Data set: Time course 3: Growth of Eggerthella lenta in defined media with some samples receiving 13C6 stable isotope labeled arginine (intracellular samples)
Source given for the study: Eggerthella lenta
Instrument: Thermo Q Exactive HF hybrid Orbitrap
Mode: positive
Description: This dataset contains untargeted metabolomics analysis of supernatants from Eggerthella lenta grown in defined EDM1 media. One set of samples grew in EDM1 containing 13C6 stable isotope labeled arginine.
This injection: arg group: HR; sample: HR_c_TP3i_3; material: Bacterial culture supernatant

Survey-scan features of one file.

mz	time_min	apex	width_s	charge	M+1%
158.0240	8.75	1.5e5	8	-	-
380.2044	8.76	1.8e5	3	-	-
206.1092	8.76	6.6e4	3	-	-
147.0861	8.76	5.3e4	4	-	-
357.2191	8.77	5.5e5	3	1	38
120.1035	8.77	5.4e5	8	-	-
183.1204	8.77	5.0e5	4	-	-
362.2359	8.77	5.0e5	3	-	-
384.2178	8.77	4.5e5	3	-	-
379.2012	8.77	3.9e5	3	-	-
121.0875	8.77	3.4e5	2	-	-
199.0885	8.77	3.3e5	4	-	-
70.0653	8.77	2.2e5	11	-	-
417.1589	8.77	2.0e5	4	-	-
180.1166	8.77	1.8e5	4	-	-
113.0710	8.77	1.7e5	4	-	-
138.1141	8.77	1.7e5	4	-	-
277.0694	8.77	1.6e5	6	-	-
119.0718	8.77	1.6e5	4	-	-
117.0845	8.77	1.1e5	3	-	-
135.1144	8.77	1.0e5	4	-	-
125.1075	8.77	9.5e4	97	-	-
205.1018	8.77	9.3e4	3	-	-
167.1010	8.77	9.2e4	4	-	-
166.0936	8.77	9.1e4	4	-	-
106.0863	8.77	8.6e4	42	-	-
163.0899	8.77	8.6e4	4	-	-
219.0762	8.77	8.2e4	3	-	-
407.2033	8.77	8.1e4	4	-	-
598.2746	8.77	6.6e4	2	-	-
196.1179	8.77	6.6e4	36	-	-
620.2554	8.77	6.4e4	2	-	-
439.1403	8.77	6.4e4	5	-	-
175.1192	8.77	6.1e4	4	-	-
222.0775	8.77	6.0e4	3	-	-
416.1525	8.77	6.0e4	4	-	-
158.0811	8.77	5.3e4	7	-	-
236.0427	8.77	5.3e4	3	-	-
371.3162	8.77	4.9e4	61	-	-
114.0744	8.77	4.7e4	3	-	-
